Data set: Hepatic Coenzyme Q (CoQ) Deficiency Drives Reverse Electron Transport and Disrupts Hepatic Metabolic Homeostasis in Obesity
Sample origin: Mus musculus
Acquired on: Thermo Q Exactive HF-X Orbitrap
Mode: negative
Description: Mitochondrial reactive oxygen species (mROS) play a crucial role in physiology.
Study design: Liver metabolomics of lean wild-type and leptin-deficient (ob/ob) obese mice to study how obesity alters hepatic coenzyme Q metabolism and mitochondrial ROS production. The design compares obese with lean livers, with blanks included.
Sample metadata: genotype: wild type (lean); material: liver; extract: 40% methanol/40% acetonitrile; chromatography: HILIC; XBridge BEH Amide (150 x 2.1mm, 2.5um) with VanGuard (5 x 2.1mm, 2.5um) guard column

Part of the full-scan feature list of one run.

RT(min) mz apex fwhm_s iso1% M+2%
0.24 346.929 3.4e4 68 - -
0.24 421.002 3.1e4 64 - -
0.24 263.013 2.3e4 68 - -
0.24 270.926 1.9e4 68 - -
0.26 270.943 3.1e4 67 - -
0.26 456.995 2.8e4 65 - -
0.26 416.976 1.9e4 62 - -
0.38 76.970 1.1e5 31 - -
0.38 381.009 8.6e4 68 - -
0.38 82.030 7.2e4 20 - -
0.38 116.973 7.0e4 32 - -
0.38 173.958 4.7e4 24 - -
0.38 114.920 4.5e4 65 - -
0.38 95.980 3.8e4 70 - -
0.38 305.023 3.4e4 64 - -
0.38 180.943 2.9e4 21 - -
0.38 162.960 2.0e4 69 - -
0.40 174.955 4.0e4 64 - -
0.50 173.958 5.4e4 26 - -
0.52 158.911 9.1e4 68 - -
0.52 140.986 2.9e4 30 - -
0.81 114.921 6.6e4 65 - -
0.81 180.943 3.3e4 24 - -
0.84 103.957 1.5e5 26 - -
0.84 112.923 1.4e5 68 - -
0.84 82.030 7.7e4 17 - -
0.84 182.922 4.3e4 51 - -
0.84 404.971 3.4e4 68 - -
0.84 142.996 3.1e4 60 - -
0.84 286.974 2.7e4 66 - -
0.86 116.973 7.2e4 28 - -
0.86 232.979 4.3e4 65 - -
0.88 96.978 2.6e4 68 - -
0.93 180.942 3.1e4 7 - -
0.95 99.006 1.6e5 40 - -
0.95 76.970 1.1e5 39 - -
0.95 178.944 9.4e4 60 - -
0.95 236.953 3.7e4 57 - -
0.95 160.908 3.6e4 69 - -
0.95 116.918 2.2e4 65 - -
0.95 118.970 2.2e4 60 - -
0.95 100.986 2.0e4 59 - -
0.97 154.948 1.3e5 67 - -
0.97 180.924 1.1e5 20 - -
0.97 236.759 1.0e5 58 - -
0.97 173.958 6.1e4 16 14 -
0.97 196.994 5.4e4 65 - -
0.97 181.917 4.8e4 67 - -
0.97 158.909 4.3e4 64 - -
0.97 362.960 4.3e4 59 - -
0.97 398.954 2.0e4 62 - -
0.97 463.012 1.9e4 68 - -
1.00 238.757 2.4e4 58 - -
1.02 328.984 2.5e4 66 - -
1.07 498.930 1.2e5 5 - -
1.09 473.283 1.6e5 5 - -
1.09 117.929 6.3e4 53 - -
1.09 99.926 1.9e4 16 - -
1.09 134.895 1.8e4 8 - -
1.11 819.521 2.1e5 4 55 11
1.11 817.504 2.0e5 4 55 -
1.11 421.227 2.0e5 4 - -
1.11 725.538 1.9e5 8 51 -
1.11 485.283 1.9e5 4 - -
1.11 138.860 1.6e5 71 - -
1.11 673.507 1.6e5 5 47 -
1.11 349.039 1.3e5 4 - -
1.11 697.506 1.0e5 5 42 -
1.11 623.490 8.1e4 6 41 -
1.11 588.467 5.7e4 5 - -
1.11 443.248 5.4e4 4 - -
1.11 309.223 4.7e4 6 - -
1.11 647.490 4.6e4 6 - -
1.11 683.512 4.5e4 5 - -
1.11 361.202 4.5e4 6 - -
1.11 149.010 4.1e4 5 - -
1.11 602.446 4.0e4 5 - -
1.11 467.338 3.9e4 5 - -
1.11 841.506 3.9e4 4 - -
1.11 166.041 3.7e4 5 - -
1.11 667.516 3.2e4 6 - -
1.11 562.957 3.1e4 5 - -
1.11 671.490 2.8e4 5 - -
1.11 167.038 2.6e4 9 - -
1.11 616.462 2.5e4 6 - -
1.13 339.200 1.6e5 4 - -
1.13 574.451 1.4e5 5 - -
1.13 318.980 1.2e5 4 - -
1.13 362.970 8.9e4 4 - -
1.13 368.977 8.6e4 8 - -
1.13 625.506 8.6e4 6 42 -
1.13 701.538 6.7e4 8 64 -
1.13 208.935 6.3e4 6 - -
1.13 105.960 5.7e4 5 - -
1.13 331.192 5.6e4 4 - -
1.13 242.176 5.3e4 5 - -
1.13 91.022 4.9e4 6 - -
1.13 771.521 4.5e4 13 44 -
1.13 233.155 4.4e4 150 - -
1.13 314.078 4.1e4 6 - -
1.13 315.075 4.0e4 4 - -
1.13 727.554 3.7e4 6 - -
1.13 205.160 3.6e4 9 - -
1.13 195.906 3.4e4 58 - -
1.13 477.359 3.0e4 5 - -
1.13 212.835 3.0e4 10 - -
1.13 143.916 2.7e4 33 - -
1.13 219.176 2.7e4 12 - -
1.13 114.934 2.6e4 44 - -
1.13 352.213 2.5e4 8 - -
1.13 637.505 2.5e4 5 - -
1.13 244.807 2.4e4 8 - -
1.13 596.526 2.2e4 5 - -
1.13 127.040 2.1e4 10 - -
1.13 113.025 2.0e4 12 - -
1.13 210.932 1.8e4 5 - -
1.15 389.291 1.7e5 5 - -
1.15 377.197 1.0e5 10 28 -
1.15 426.968 9.3e4 4 - -
1.15 291.200 8.6e4 4 - -
1.15 703.554 4.7e4 8 59 -
1.15 449.218 3.5e4 5 - -
1.15 148.907 2.5e4 9 - -
1.15 465.213 2.4e4 5 - -
1.15 96.976 1.8e4 11 - -
1.17 223.029 1.7e5 9 - -
1.17 745.504 1.2e5 9 - -
1.17 347.187 1.1e5 5 - -
1.17 679.555 9.1e4 9 54 -
1.17 240.059 8.5e4 9 - -
1.17 277.185 8.0e4 5 - -
1.17 151.040 4.5e4 5 - -
1.17 197.118 4.3e4 4 - -
1.17 214.833 3.7e4 9 - -
1.17 297.047 3.6e4 8 - -
1.17 205.124 3.6e4 5 - -
1.17 267.091 2.5e4 14 - -
1.17 97.030 2.5e4 4 - -
1.17 211.098 2.0e4 14 - -
1.20 307.264 2.1e5 4 - -
1.20 531.333 1.5e5 5 29 -
1.20 888.580 1.3e5 5 53 -
1.20 627.500 1.0e5 4 - -
1.20 227.794 8.2e4 9 - -
1.20 363.182 6.0e4 8 - -
1.20 313.239 4.7e4 4 - -
1.20 157.871 3.1e4 8 - -
1.22 786.511 1.3e5 5 44 -
1.22 862.564 1.0e5 5 - -
1.22 337.236 3.7e4 5 - -
1.22 188.987 2.3e4 18 - -
1.24 868.611 2.1e5 7 51 18
1.24 747.520 2.1e5 10 46 12
1.24 241.217 1.9e5 5 - -
1.24 778.505 1.8e5 4 - -
1.24 794.500 1.1e5 5 - -
1.24 773.536 6.9e4 12 35 -
1.24 251.202 6.9e4 4 - -
1.24 746.512 6.0e4 10 - -
1.24 722.515 5.1e4 5 - -
1.24 782.537 5.0e4 4 - -
1.24 814.528 4.7e4 5 - -
1.24 830.521 4.0e4 5 - -
1.24 379.213 3.8e4 8 - -
1.24 393.192 3.5e4 10 - -
1.24 196.025 3.0e4 17 - -
1.24 802.563 3.0e4 6 - -
1.24 776.527 2.7e4 5 - -
1.24 395.208 2.4e4 8 - -
1.26 740.526 2.0e5 5 45 -
1.26 253.181 1.7e5 4 - -
1.26 712.494 8.7e4 5 - -
1.26 547.328 8.1e4 5 - -
1.26 790.563 8.0e4 5 55 -
1.26 742.541 7.8e4 6 47 -
1.26 810.495 7.3e4 5 - -
1.26 826.490 6.2e4 5 63 28
1.26 271.228 5.6e4 6 - -
1.26 846.618 4.0e4 5 - -
1.26 483.312 3.5e4 5 - -
1.26 812.510 3.2e4 5 - -
1.26 842.486 2.9e4 5 - -
1.26 365.197 2.5e4 13 - -
1.26 802.489 2.2e4 5 - -
1.28 297.244 1.1e5 6 - -
1.28 213.186 3.8e4 6 - -
1.28 299.259 3.3e4 7 - -
1.28 293.212 2.2e4 5 - -
1.31 199.171 1.4e5 5 - -
1.31 499.307 1.2e5 4 34 -
1.31 295.228 1.1e5 6 - -
1.31 229.181 8.0e4 18 - -
1.31 171.139 7.0e4 9 - -
1.31 269.212 6.5e4 5 - -
1.31 315.197 6.3e4 4 - -
1.31 182.875 4.4e4 14 - -
1.31 321.244 4.2e4 7 - -
1.31 185.155 3.7e4 18 - -
1.31 319.228 3.5e4 5 - -
1.31 209.119 3.3e4 10 - -
